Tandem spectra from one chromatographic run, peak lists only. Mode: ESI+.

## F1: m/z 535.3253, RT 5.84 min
m/z	125.097	184.074	249.147	319.153	335.188	393.231	419.242	420.245	477.286	517.319	532.302	533.310	533.382	535.325
Relative intensity	6	15	9	8	10	12	26	7	15	6	7	83	10	100

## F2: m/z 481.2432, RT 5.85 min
m/z	107.086	119.087	125.096	145.103	147.118	149.096	151.077	211.095	239.126	461.256	478.291	479.264	479.296	481.242
Relative intensity	8	5	6	5	5	6	6	6	8	6	9	47	40	100

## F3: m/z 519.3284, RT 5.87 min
m/z	107.085	123.082	125.097	163.110	317.170	319.157	335.183	403.212	461.258	501.320	516.312	517.280	517.310	519.330
Relative intensity	3	3	4	3	2	3	4	9	7	3	3	46	33	100

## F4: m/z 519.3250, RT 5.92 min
m/z	125.097	335.185	363.216	403.212	404.219	431.251	449.258	461.253	501.318	516.265	516.297	517.280	517.313	519.329
Relative intensity	3	3	4	10	4	3	5	6	4	4	4	37	40	100

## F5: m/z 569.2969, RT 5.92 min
m/z	123.043	125.097	155.107	163.113	171.105	227.126	245.146	251.127	351.180	381.190	549.307	566.377	567.319	569.297
Relative intensity	7	14	8	7	11	15	9	15	8	7	7	100	64	81

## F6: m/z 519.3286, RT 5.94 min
m/z	123.081	125.099	163.112	335.186	363.216	403.209	461.257	499.301	501.314	516.271	516.312	517.280	517.314	519.329
Relative intensity	3	3	3	3	5	9	6	3	4	3	3	46	42	100

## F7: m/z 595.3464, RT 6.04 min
m/z	125.098	171.103	189.112	211.094	227.129	245.140	377.195	379.209	409.183	437.219	579.350	592.342	593.332	595.349
Relative intensity	9	8	9	14	16	10	18	10	22	9	9	18	100	99

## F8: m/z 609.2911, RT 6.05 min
m/z	109.065	125.097	209.081	227.129	351.186	365.195	421.187	423.200	424.203	427.235	435.203	606.343	607.348	609.292
Relative intensity	3	3	12	6	3	3	8	12	3	4	10	8	27	100

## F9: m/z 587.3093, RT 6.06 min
m/z	123.081	125.098	139.077	153.091	171.103	189.113	213.114	227.129	245.140	399.205	410.222	569.300	584.315	585.322
Relative intensity	12	15	10	11	17	13	14	44	19	16	11	12	100	43

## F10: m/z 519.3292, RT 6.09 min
m/z	121.102	125.098	135.080	167.072	333.167	335.188	363.217	403.212	419.241	516.271	516.306	517.283	517.316	519.328
Relative intensity	3	5	5	4	5	3	9	3	4	4	7	61	69	100

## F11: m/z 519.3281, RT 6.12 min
m/z	125.098	149.098	263.163	363.216	395.228	413.239	431.247	432.254	449.256	501.315	516.285	517.282	517.314	519.328
Relative intensity	5	5	5	7	5	20	20	6	10	5	6	58	78	100

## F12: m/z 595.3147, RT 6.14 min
m/z	149.096	209.079	227.129	335.185	351.180	377.192	407.207	409.224	410.223	435.206	470.271	592.323	593.333	595.314
Relative intensity	3	13	4	4	4	3	12	12	3	8	3	10	45	100

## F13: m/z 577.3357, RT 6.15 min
m/z	125.097	171.102	227.129	335.183	363.217	435.236	437.253	461.253	463.272	519.295	521.305	574.308	575.321	577.336
Relative intensity	8	7	9	10	11	11	10	10	13	11	7	10	75	100

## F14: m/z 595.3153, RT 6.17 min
m/z	123.043	125.096	193.123	209.080	227.129	351.184	363.216	377.200	407.210	409.225	435.201	592.321	593.332	595.318
Relative intensity	6	10	6	12	11	7	6	11	10	11	6	26	94	100

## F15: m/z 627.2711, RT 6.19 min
m/z	171.103	213.113	227.060	227.129	245.072	439.165	440.171	453.181	457.178	471.193	624.037	624.348	625.333	627.273
Relative intensity	12	27	13	60	15	64	19	34	33	14	32	15	45	100

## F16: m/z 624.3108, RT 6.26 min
m/z	209.080	393.974	435.202	437.217	455.990	475.997	477.992	540.009	558.021	622.032	624.310
Relative intensity	2	3	3	2	2	2	4	10	3	100	6

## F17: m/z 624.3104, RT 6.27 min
m/z	393.974	455.989	475.997	477.992	540.009	558.019	622.032	624.311
Relative intensity	3	2	2	5	11	4	100	3

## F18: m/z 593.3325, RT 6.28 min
m/z	125.097	171.101	189.114	211.096	227.129	387.240	409.223	410.227	415.237	437.216	590.343	591.320	591.348	593.333
Relative intensity	16	20	9	31	35	28	100	10	8	46	10	49	47	65

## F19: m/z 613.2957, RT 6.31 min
m/z	125.097	171.104	189.114	227.129	245.072	245.141	263.081	301.102	425.185	453.185	455.225	593.335	610.350	611.343
Relative intensity	10	12	11	30	10	8	10	9	34	12	13	8	21	100

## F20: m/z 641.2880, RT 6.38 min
m/z	171.102	227.061	227.130	228.134	245.072	263.081	301.097	415.165	453.182	454.186	471.193	472.193	639.344	641.287
Relative intensity	8	11	84	12	16	15	8	8	87	24	28	9	15	100

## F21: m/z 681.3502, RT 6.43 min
m/z	125.096	153.090	171.103	227.131	267.122	365.234	437.219	438.221	455.230	493.243	494.249	678.404	679.374	681.350
Relative intensity	3	2	3	3	5	3	11	3	4	14	5	8	23	100

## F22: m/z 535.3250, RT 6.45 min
m/z	109.101	125.096	191.107	193.121	249.111	275.127	307.190	417.226	419.245	475.270	532.332	532.369	533.310	535.325
Relative intensity	6	12	11	8	8	11	8	11	7	7	11	13	100	100

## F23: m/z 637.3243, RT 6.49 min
m/z	125.098	209.081	211.094	227.130	335.184	419.245	437.218	449.218	450.217	451.235	453.255	634.371	635.372	637.323
Relative intensity	3	3	5	6	3	5	4	17	3	3	3	13	39	100

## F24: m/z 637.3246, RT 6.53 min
m/z	191.182	227.130	227.201	357.282	358.286	419.248	423.201	449.214	463.233	493.272	519.294	634.360	635.376	637.327
Relative intensity	8	11	7	50	16	10	11	12	9	8	8	21	73	100

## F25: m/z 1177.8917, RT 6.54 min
m/z	339.271	357.282	358.285	359.288	375.292	376.295	767.585	785.596	786.601
Relative intensity	6	100	26	3	18	4	2	12	7

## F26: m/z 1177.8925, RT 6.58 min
m/z	339.274	357.281	358.284	359.289	375.292	376.296	785.598	786.603
Relative intensity	5	100	26	2	12	4	10	4

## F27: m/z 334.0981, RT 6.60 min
m/z	77.039	105.034	106.038	149.061	150.064	160.992	179.003	197.014	215.025	249.046	267.055	285.066
Relative intensity	2	62	4	100	9	20	16	19	13	2	4	2

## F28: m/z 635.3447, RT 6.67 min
m/z	125.096	227.129	249.111	250.118	319.187	323.184	337.106	409.224	447.237	448.244	475.232	632.349	633.364	635.345
Relative intensity	5	5	17	3	3	3	13	10	9	7	9	6	32	100

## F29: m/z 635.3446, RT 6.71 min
m/z	125.096	153.091	209.119	227.130	249.112	249.148	337.110	433.259	447.240	475.229	476.230	632.378	633.364	635.347
Relative intensity	10	5	5	9	15	5	13	5	8	5	6	11	75	100

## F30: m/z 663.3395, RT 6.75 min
m/z	171.105	211.095	227.129	249.112	250.115	337.109	437.217	438.219	475.234	476.235	660.384	661.363	661.395	663.339
Relative intensity	2	3	5	18	2	3	9	2	16	4	3	6	9	100

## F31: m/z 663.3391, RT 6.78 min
m/z	153.091	171.104	227.131	249.112	250.116	335.218	337.106	437.219	438.217	475.234	476.236	660.388	661.390	663.340
Relative intensity	3	3	9	18	3	3	3	8	3	12	3	6	22	100

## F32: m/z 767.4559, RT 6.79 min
m/z	171.103	189.117	211.099	227.130	228.138	353.232	437.217	451.263	579.352	580.354	763.445	764.425	765.437	767.459
Relative intensity	2	2	2	6	2	4	6	2	8	4	2	7	25	100

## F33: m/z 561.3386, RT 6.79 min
m/z	125.097	171.103	189.114	227.129	245.140	345.205	419.241	421.260	445.259	447.274	503.302	558.313	559.327	561.344
Relative intensity	11	8	6	22	9	5	6	5	9	8	9	4	57	100

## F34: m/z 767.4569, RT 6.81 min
m/z	189.115	211.094	227.130	353.233	437.215	455.228	579.355	580.357	581.337	749.452	763.422	764.429	765.441	767.455
Relative intensity	3	4	11	3	4	3	10	3	2	4	3	12	32	100

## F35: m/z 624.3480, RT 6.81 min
m/z	393.973	435.240	475.996	477.993	540.010	558.020	622.032	624.348
Relative intensity	3	2	2	4	11	4	100	4

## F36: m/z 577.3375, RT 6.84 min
m/z	125.098	171.101	227.129	313.275	314.281	363.217	379.210	391.251	419.242	461.254	574.317	574.345	575.324	577.337
Relative intensity	9	6	10	10	16	15	7	6	7	8	10	12	87	100

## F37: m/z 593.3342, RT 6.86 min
m/z	123.045	125.098	171.102	227.129	265.011	275.127	283.026	313.279	415.224	435.267	441.211	590.338	591.351	593.338
Relative intensity	7	8	8	14	8	11	10	9	15	8	7	21	95	100

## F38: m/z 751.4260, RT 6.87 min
m/z	125.098	171.104	227.130	245.141	335.191	349.203	351.218	391.248	411.240	423.198	563.323	748.450	749.424	751.427
Relative intensity	6	6	12	6	6	5	5	5	5	5	6	18	54	100

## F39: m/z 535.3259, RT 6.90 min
m/z	125.098	151.076	171.103	227.125	245.144	249.113	285.134	317.171	417.265	419.240	532.370	533.316	533.370	535.330
Relative intensity	13	7	8	16	6	8	6	7	6	10	25	100	74	69

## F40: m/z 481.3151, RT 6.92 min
m/z	137.098	137.134	147.118	151.112	159.124	165.090	227.127	363.213	365.199	461.290	478.294	478.325	479.300	481.317
Relative intensity	15	10	20	19	11	10	10	11	12	10	11	20	100	99

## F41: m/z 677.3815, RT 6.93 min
m/z	107.087	151.113	179.107	227.129	249.114	351.123	451.228	561.342	562.339	563.362	657.439	674.404	675.408	677.374
Relative intensity	3	5	3	6	7	7	3	4	3	3	3	11	37	100

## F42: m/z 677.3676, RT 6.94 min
m/z	171.103	227.129	249.108	275.201	351.124	451.236	489.251	519.332	561.336	562.347	563.350	674.409	675.406	677.371
Relative intensity	6	9	9	5	6	6	5	6	6	9	5	9	53	100

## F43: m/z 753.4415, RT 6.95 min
m/z	125.096	171.101	227.128	245.140	337.167	351.213	381.227	391.252	423.201	437.215	563.293	750.420	751.413	753.441
Relative intensity	8	8	28	9	6	6	7	7	7	6	6	27	100	84

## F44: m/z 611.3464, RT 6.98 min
m/z	95.087	125.097	227.131	295.226	395.207	423.241	439.236	455.230	608.312	608.356	608.385	609.332	609.357	611.345
Relative intensity	8	8	8	8	8	8	7	17	9	21	19	78	71	100

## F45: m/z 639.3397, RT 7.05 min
m/z	153.094	171.104	197.081	211.095	227.133	239.127	423.200	437.220	449.255	451.237	465.248	636.387	637.365	639.340
Relative intensity	4	5	6	5	8	6	12	5	4	11	11	8	37	100

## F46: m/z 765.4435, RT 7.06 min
m/z	171.102	227.131	235.135	351.224	437.220	455.229	465.286	575.330	577.337	578.333	579.352	762.436	763.428	765.443
Relative intensity	5	7	3	3	6	4	3	3	9	3	4	10	38	100

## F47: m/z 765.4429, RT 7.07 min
m/z	171.102	189.113	211.094	227.131	245.139	351.221	353.232	437.220	577.336	578.350	579.360	762.430	763.428	765.441
Relative intensity	4	5	4	15	4	4	4	7	10	4	8	9	46	100

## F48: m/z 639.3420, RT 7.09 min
m/z	107.085	123.080	125.096	133.101	171.105	223.132	227.133	239.127	437.219	451.230	636.351	636.387	637.371	639.346
Relative intensity	8	8	11	11	7	8	9	9	8	8	24	37	100	65

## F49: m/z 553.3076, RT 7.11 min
m/z	99.081	107.086	125.098	151.113	165.129	197.082	227.127	291.196	379.214	423.208	550.346	551.318	551.351	553.306
Relative intensity	9	9	15	9	9	12	13	11	12	13	37	92	86	100

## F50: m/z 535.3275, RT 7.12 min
m/z	125.097	149.098	161.133	227.128	245.140	249.146	319.193	347.222	348.224	419.244	532.368	533.323	533.341	535.328
Relative intensity	9	9	9	11	8	8	8	26	8	10	39	93	100	98

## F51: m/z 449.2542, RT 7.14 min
m/z	93.072	95.085	119.089	123.081	151.113	201.146	249.111	250.114	305.140	333.204	446.307	447.237	447.274	449.254
Relative intensity	7	10	11	9	8	12	58	11	19	12	8	22	72	100

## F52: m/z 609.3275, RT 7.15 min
m/z	142.939	151.112	227.129	365.137	423.240	449.256	455.223	481.242	493.248	606.338	606.371	607.349	607.375	609.332
Relative intensity	22	12	10	17	17	16	11	16	23	20	30	87	88	100

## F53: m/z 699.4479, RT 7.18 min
m/z	125.098	171.102	189.116	191.108	205.127	227.130	275.206	365.144	387.239	511.343	696.366	696.425	697.422	699.449
Relative intensity	3	4	2	2	2	9	2	2	2	2	4	8	18	100

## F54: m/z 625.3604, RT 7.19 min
m/z	393.973	455.990	475.997	477.993	540.010	541.013	558.022	622.033	623.036	623.373	625.361
Relative intensity	3	2	3	5	12	2	4	100	26	3	6

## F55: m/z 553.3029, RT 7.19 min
m/z	109.100	125.097	133.101	135.081	171.104	193.122	227.131	365.198	379.211	393.234	550.349	550.379	551.331	553.303
Relative intensity	7	14	5	8	6	6	9	8	10	12	12	16	57	100

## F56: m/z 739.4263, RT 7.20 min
m/z	171.102	189.114	227.129	245.144	261.185	397.225	415.230	551.324	579.322	625.320	736.432	737.420	737.442	739.426
Relative intensity	14	9	49	10	9	14	14	9	10	10	37	100	97	93

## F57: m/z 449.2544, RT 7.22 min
m/z	121.103	149.098	151.076	249.112	333.206	334.209	335.182	335.225	389.263	419.176	437.199	446.295	447.277	449.256
Relative intensity	3	3	4	11	8	3	3	5	4	3	3	3	24	100

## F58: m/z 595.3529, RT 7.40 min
m/z	133.087	163.114	177.112	209.118	227.130	247.205	365.140	451.230	523.296	592.358	592.394	593.343	593.680	595.352
Relative intensity	4	3	4	3	3	3	4	3	3	6	5	21	5	100

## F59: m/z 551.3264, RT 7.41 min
m/z	121.065	133.088	177.112	192.140	193.123	245.141	290.214	365.140	391.212	495.259	548.368	549.330	549.654	551.325
Relative intensity	3	3	4	4	9	4	4	3	6	3	15	28	7	100

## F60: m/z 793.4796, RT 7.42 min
m/z	133.085	177.113	227.130	291.231	365.138	366.141	449.292	450.290	451.267	451.307	455.232	790.473	791.452	793.478
Relative intensity	2	2	2	2	9	2	3	2	2	2	4	3	10	100

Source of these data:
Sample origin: Homo sapiens
Mass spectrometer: maXis
Study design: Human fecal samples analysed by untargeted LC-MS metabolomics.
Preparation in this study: C18 reversed-phase UPLC coupled to Bruker Daltonics maXis Impact QTOF mass spectrometer.
Material: feces
Method: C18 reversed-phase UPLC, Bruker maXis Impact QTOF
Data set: ONR - Human- QTOF
